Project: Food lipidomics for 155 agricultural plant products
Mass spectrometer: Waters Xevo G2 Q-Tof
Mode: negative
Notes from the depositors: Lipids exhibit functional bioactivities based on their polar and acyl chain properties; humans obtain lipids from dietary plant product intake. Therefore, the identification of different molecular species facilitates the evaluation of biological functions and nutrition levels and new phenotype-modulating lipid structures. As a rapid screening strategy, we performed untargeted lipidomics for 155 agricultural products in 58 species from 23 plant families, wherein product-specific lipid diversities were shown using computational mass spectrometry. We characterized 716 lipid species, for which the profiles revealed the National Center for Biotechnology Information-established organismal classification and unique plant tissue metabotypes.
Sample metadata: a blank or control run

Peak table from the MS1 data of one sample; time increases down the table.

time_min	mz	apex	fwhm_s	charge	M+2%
0.05	324.714	9.5e1	1	-	-
0.06	256.957	3.3e2	1	-	-
0.06	341.052	3.2e2	2	-	-
0.06	142.880	1.9e2	1	-	-
0.06	162.985	8.9e1	2	-	-
0.06	180.971	2.5e2	2	-	-
0.07	126.882	1.9e2	1	-	-
0.07	214.881	2.6e2	2	-	-
0.08	320.716	3.0e2	2	-	-
0.08	141.871	2.7e2	2	-	-
0.08	136.860	2.1e2	3	-	-
0.08	180.900	1.5e2	2	-	-
0.08	203.941	1.4e2	2	-	-
0.09	141.867	2.0e2	2	-	-
0.09	162.980	1.5e2	3	-	-
0.10	252.993	3.7e2	2	-	-
0.10	102.950	2.6e2	6	-	-
0.10	276.743	1.2e2	3	-	-
0.10	123.058	1.1e2	2	-	-
0.11	102.947	1.7e2	2	-	-
0.11	170.887	1.2e2	2	-	-
0.11	341.042	2.6e2	3	-	-
0.12	134.989	1.8e2	1	-	-
0.12	126.883	1.3e2	3	-	-
0.12	195.906	3.2e2	2	-	-
0.12	122.894	9.8e1	3	-	-
0.13	136.862	2.1e2	2	-	-
0.13	164.836	1.9e2	1	-	-
0.13	320.720	1.8e2	1	-	-
0.13	299.004	1.5e2	2	-	-
0.13	174.956	1.2e2	1	-	-
0.13	166.906	3.4e2	1	-	-
0.13	190.930	2.8e2	2	-	-
0.13	324.716	2.7e2	3	-	-
0.14	162.982	1.6e2	2	-	-
0.14	141.871	3.1e2	2	-	-
0.14	252.995	2.4e2	2	-	-
0.14	143.866	2.2e2	7	-	-
0.15	168.888	2.5e2	5	-	-
0.15	189.860	3.9e2	1	-	-
0.15	214.879	3.4e2	3	-	-
0.15	142.883	1.5e2	3	-	-
0.15	106.041	1.3e2	2	-	-
0.16	210.894	2.0e2	1	-	-
0.16	168.905	1.4e2	2	-	-
0.16	322.711	3.1e2	1	-	-
0.16	123.900	1.1e2	1	-	-
0.16	162.986	1.6e2	1	-	-
0.17	162.837	3.3e2	2	-	-
0.17	166.910	1.5e2	2	-	-
0.17	134.869	3.1e2	1	-	-
0.18	170.874	1.3e2	1	-	-
0.18	174.962	2.8e2	2	-	-
0.18	256.955	1.8e2	2	-	-
0.18	340.828	1.2e2	2	-	-
0.19	130.041	2.0e2	1	-	-
0.19	190.931	1.8e2	1	-	-
0.19	172.871	1.4e2	1	-	-
0.20	324.713	1.8e2	2	-	-
0.20	123.905	1.6e2	2	-	-
0.20	320.715	2.4e2	6	-	-
0.20	182.957	1.9e2	3	-	-
0.20	299.000	1.4e2	2	-	-
0.20	166.907	1.2e2	2	-	-
0.21	141.866	2.7e2	4	-	-
0.21	252.994	2.0e2	2	-	-
0.21	318.716	9.5e1	2	-	-
0.21	125.874	1.6e2	1	-	-
0.21	126.883	1.1e2	2	-	-
0.21	146.938	3.0e2	4	-	-
0.22	341.050	4.0e2	1	-	-
0.22	132.869	3.7e2	3	-	-
0.22	170.886	1.0e2	2	-	-
0.23	164.836	2.6e2	2	-	-
0.23	180.896	1.1e2	4	-	-
0.23	182.834	1.1e2	1	-	-
0.24	167.878	1.7e2	3	-	-
0.24	116.025	9.2e1	2	-	-
0.24	123.057	1.7e2	3	-	-
0.24	137.033	1.2e2	1	-	-
0.24	205.940	1.1e2	1	-	-
0.24	671.471	1.1e2	2	-	-
0.25	194.079	2.1e2	2	-	-
0.25	169.874	2.1e2	3	-	-
0.25	106.041	2.0e2	1	-	-
0.25	123.903	1.7e2	2	-	-
0.26	112.983	3.1e2	2	-	-
0.26	197.965	1.5e2	3	-	-
0.26	112.987	3.2e2	3	-	-
0.26	384.930	1.5e2	2	-	-
0.27	213.014	1.2e2	1	-	-
0.27	265.955	3.0e2	3	-	-
0.27	168.000	2.4e2	3	-	-
0.28	168.004	2.0e2	2	-	-
0.28	110.038	1.3e2	2	-	-
0.28	322.715	3.0e2	1	-	-
0.29	137.010	2.9e2	1	-	-
0.29	324.716	1.8e2	2	-	-
0.30	180.924	4.0e2	1	-	-
0.30	146.938	1.8e2	1	-	-
0.31	106.041	2.2e2	5	-	-
0.31	125.901	1.0e2	3	-	-
0.31	134.869	2.2e2	3	-	-
0.32	102.950	2.8e2	2	-	-
0.32	146.941	1.7e2	2	-	-
0.32	160.843	3.9e2	3	-	-
0.32	318.722	1.4e2	1	-	-
0.33	162.982	2.0e2	3	-	-
0.33	214.880	2.2e2	2	-	-
0.33	322.720	2.2e2	1	-	-
0.33	173.081	1.5e2	3	-	-
0.34	178.977	3.2e2	3	-	-
0.34	228.976	2.3e2	1	-	-
0.34	142.878	1.8e2	1	-	-
0.35	178.981	2.4e2	3	-	-
0.35	178.924	1.6e2	4	-	-
0.35	205.936	1.7e2	2	-	-
0.35	142.883	1.6e2	2	-	-
0.35	166.907	1.3e2	2	-	-
0.36	298.998	1.8e2	3	-	-
0.36	164.835	1.1e2	3	-	-
0.36	274.741	1.0e2	2	-	-
0.38	295.041	2.6e2	1	-	-
0.38	123.902	1.8e2	3	-	-
0.38	168.890	1.7e2	3	-	-
0.39	141.868	3.1e2	6	-	-
0.39	143.866	2.7e2	7	-	-
0.39	126.882	1.0e2	3	-	-
0.39	146.941	3.7e2	5	-	-
0.39	242.175	3.2e2	3	-	-
0.39	146.937	2.4e2	3	-	-
0.40	184.949	3.2e2	2	-	-
0.40	142.884	2.8e2	1	-	-
0.40	276.739	3.2e2	3	-	-
0.40	320.717	3.0e2	1	-	-
0.40	166.909	2.9e2	1	-	-
0.40	144.877	1.5e2	4	-	-
0.41	168.884	3.6e2	2	-	-
0.41	278.743	2.3e2	1	-	-
0.41	228.980	1.7e2	1	-	-
0.41	276.742	2.8e2	2	-	-
0.41	230.980	1.6e2	2	-	-
0.41	234.759	3.0e2	2	-	-
0.41	184.921	2.1e2	2	-	-
0.41	203.938	2.1e2	1	-	-
0.41	190.934	1.9e2	3	-	-
0.41	256.957	1.9e2	2	-	-
0.41	299.009	1.4e2	2	-	-
0.42	232.767	2.9e2	2	-	-
0.42	136.863	2.9e2	2	-	-
0.42	136.909	1.5e2	2	-	-
0.42	340.833	3.2e2	1	-	-
0.42	162.836	2.5e2	1	-	-
0.43	174.957	2.9e2	2	-	-
0.43	278.733	2.2e2	4	-	-
0.43	134.039	2.0e2	2	-	-
0.43	320.714	1.8e2	2	-	-
0.43	137.011	2.7e2	2	-	-
0.43	211.951	1.4e2	2	-	-
0.44	256.953	2.4e2	1	-	-
0.44	341.052	1.8e2	3	-	-
0.45	189.856	3.3e2	3	-	-
0.45	162.842	3.2e2	3	-	-
0.45	208.898	9.0e1	2	-	-
0.45	194.082	9.0e1	2	-	-
0.45	184.914	4.0e2	1	-	-
0.45	182.920	3.8e2	1	-	-
0.46	195.909	9.3e1	3	-	-
0.46	168.907	1.0e2	1	-	-
0.46	123.900	2.2e2	2	-	-
0.46	153.901	1.3e2	2	-	-
0.47	160.842	3.5e2	3	-	-
0.47	144.880	1.6e2	1	-	-
0.47	162.981	1.5e2	1	-	-
0.47	180.971	1.5e2	3	-	-
0.48	214.876	2.4e2	1	-	-
0.48	278.744	2.0e2	1	-	-
0.49	134.984	1.0e2	2	-	-
0.49	341.046	3.5e2	2	-	-
0.49	168.894	2.2e2	2	-	-
0.49	295.045	2.2e2	2	-	-
0.49	142.882	1.6e2	2	-	-
0.49	318.718	1.3e2	2	-	-
0.49	203.937	2.0e2	2	-	-
0.50	253.144	1.4e2	3	-	-
0.50	146.939	2.1e2	3	-	-
0.51	143.862	1.5e2	4	-	-
0.52	252.999	2.7e2	2	-	-
0.52	239.057	1.0e2	1	-	-
0.52	182.952	3.6e2	1	-	-
0.53	144.882	2.0e2	2	-	-
0.53	278.733	1.3e2	2	-	-
0.53	320.713	2.2e2	2	-	-
0.53	123.061	1.6e2	1	-	-
0.53	276.742	1.6e2	3	-	-
0.53	102.953	1.4e2	2	-	-
0.54	109.042	3.6e2	4	-	-
0.54	148.053	1.3e2	2	-	-
0.54	295.041	1.5e2	2	-	-
0.54	123.056	1.4e2	1	-	-
